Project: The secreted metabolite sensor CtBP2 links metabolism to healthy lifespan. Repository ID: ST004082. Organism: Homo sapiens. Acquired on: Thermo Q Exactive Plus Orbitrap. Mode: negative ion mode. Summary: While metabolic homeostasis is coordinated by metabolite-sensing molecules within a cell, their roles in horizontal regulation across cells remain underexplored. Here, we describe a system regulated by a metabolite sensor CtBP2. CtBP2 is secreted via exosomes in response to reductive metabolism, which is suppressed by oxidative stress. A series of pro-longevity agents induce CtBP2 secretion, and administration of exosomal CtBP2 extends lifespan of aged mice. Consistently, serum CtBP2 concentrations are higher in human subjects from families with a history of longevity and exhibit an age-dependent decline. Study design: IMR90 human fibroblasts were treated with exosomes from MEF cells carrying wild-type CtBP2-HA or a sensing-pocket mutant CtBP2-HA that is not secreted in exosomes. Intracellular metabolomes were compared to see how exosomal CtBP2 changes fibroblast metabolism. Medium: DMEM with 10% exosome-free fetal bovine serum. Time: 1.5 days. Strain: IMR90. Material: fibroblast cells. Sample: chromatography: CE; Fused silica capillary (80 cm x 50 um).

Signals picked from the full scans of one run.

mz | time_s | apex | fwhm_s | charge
131.046 | 312 | 1.2e5 | 4 | -
306.086 | 312 | 5.7e4 | 12 | 1
79.957 | 312 | 4.1e4 | 4 | -
229.023 | 312 | 1.9e4 | 3 | -
75.561 | 312 | 1.5e4 | 16 | -
640.929 | 312 | 8.7e3 | 6 | -
76.970 | 312 | 7.4e3 | 12 | -
529.077 | 312 | 5.7e3 | 6 | -
126.003 | 313 | 4.1e4 | 3 | -
542.952 | 313 | 1.9e4 | 11 | -
108.996 | 313 | 1.8e4 | 8 | -
214.002 | 314 | 4.2e4 | 8 | -
319.961 | 314 | 2.4e4 | 12 | -
311.979 | 314 | 8.5e3 | 8 | -
214.960 | 314 | 8.4e3 | 4 | -
89.991 | 314 | 5.0e3 | 14 | -
234.973 | 314 | 4.4e3 | 5 | -
116.983 | 314 | 1.2e5 | 2 | -
409.956 | 314 | 7.9e3 | 10 | -
765.944 | 314 | 6.0e3 | 9 | -
431.101 | 315 | 6.2e3 | 9 | -
229.023 | 315 | 3.3e4 | 3 | -
106.981 | 315 | 5.0e3 | 4 | -
249.022 | 316 | 1.9e5 | 7 | 1
113.036 | 316 | 1.4e4 | 5 | -
132.049 | 316 | 1.0e4 | 5 | -
125.004 | 316 | 6.3e3 | 9 | -
556.115 | 316 | 5.7e3 | 8 | -
446.971 | 316 | 4.7e3 | 10 | -
696.006 | 316 | 4.4e3 | 5 | -
472.013 | 316 | 8.0e4 | 7 | 1
346.998 | 316 | 5.1e4 | 8 | 1
444.975 | 316 | 4.8e4 | 9 | -
569.990 | 316 | 3.3e4 | 8 | 1
597.028 | 316 | 3.2e4 | 6 | 1
499.051 | 316 | 2.5e4 | 5 | -
374.036 | 316 | 1.2e4 | 6 | -
820.019 | 316 | 1.1e4 | 6 | -
722.042 | 316 | 1.1e4 | 6 | 1
847.058 | 316 | 7.2e3 | 5 | -
624.066 | 316 | 6.1e3 | 6 | -
986.099 | 316 | 5.4e3 | 4 | -
945.036 | 316 | 4.5e3 | 6 | -
300.181 | 316 | 4.5e3 | 4 | -
81.953 | 316 | 4.4e3 | 9 | -
221.984 | 317 | 1.7e5 | 10 | 1
88.988 | 317 | 1.6e5 | 6 | -
436.994 | 317 | 2.3e4 | 7 | 1
464.032 | 317 | 1.7e4 | 7 | 1
792.982 | 317 | 9.9e3 | 8 | 1
589.046 | 317 | 7.1e3 | 6 | -
986.300 | 317 | 5.4e3 | 3 | -
695.004 | 317 | 2.2e4 | 7 | -
667.967 | 317 | 1.9e4 | 9 | -
256.061 | 317 | 1.0e4 | 7 | 1
114.019 | 317 | 9.2e3 | 7 | -
738.003 | 317 | 4.9e3 | 16 | -
79.957 | 318 | 6.2e4 | 6 | -
125.007 | 318 | 1.0e4 | 8 | -
271.004 | 318 | 8.6e3 | 9 | -
243.966 | 318 | 4.9e3 | 5 | -
474.009 | 318 | 9.1e3 | 7 | -
917.997 | 318 | 5.2e3 | 6 | -
78.959 | 319 | 3.1e5 | 4 | -
113.036 | 319 | 1.9e4 | 4 | 1
75.561 | 319 | 1.4e4 | 5 | -
313.125 | 319 | 1.4e4 | 10 | -
263.099 | 319 | 4.6e3 | 4 | -
229.023 | 320 | 5.5e4 | 5 | -
88.988 | 320 | 1.6e5 | 3 | -
116.983 | 320 | 9.5e4 | 8 | -
76.970 | 320 | 1.0e4 | 2 | -
242.096 | 320 | 6.2e3 | 10 | -
75.562 | 321 | 1.7e4 | 2 | -
88.988 | 322 | 1.8e5 | 2 | -
176.936 | 322 | 1.7e4 | 5 | -
754.360 | 322 | 5.4e3 | 3 | 2
377.025 | 322 | 1.3e4 | 10 | -
94.981 | 323 | 3.4e4 | 13 | -
208.947 | 323 | 4.6e3 | 20 | -
76.970 | 323 | 1.3e4 | 6 | -
214.960 | 323 | 9.4e3 | 6 | -
176.936 | 325 | 1.8e4 | 4 | -
222.063 | 325 | 9.8e3 | 4 | -
688.728 | 325 | 6.4e3 | 3 | 2
223.056 | 326 | 6.5e3 | 3 | -
710.740 | 326 | 5.5e3 | 3 | 2
75.562 | 327 | 1.6e4 | 3 | -
164.039 | 328 | 1.5e4 | 7 | -
262.015 | 328 | 4.6e3 | 5 | -
284.125 | 328 | 4.4e3 | 9 | -
612.967 | 328 | 1.1e4 | 7 | -
629.714 | 328 | 7.2e3 | 3 | 2
108.996 | 329 | 2.8e4 | 16 | -
991.893 | 329 | 9.4e3 | 5 | -
991.291 | 329 | 7.3e3 | 5 | 1
742.074 | 329 | 4.9e3 | 2 | -
991.492 | 329 | 1.0e4 | 4 | -
708.063 | 329 | 4.9e3 | 3 | -
707.920 | 329 | 4.9e3 | 4 | -
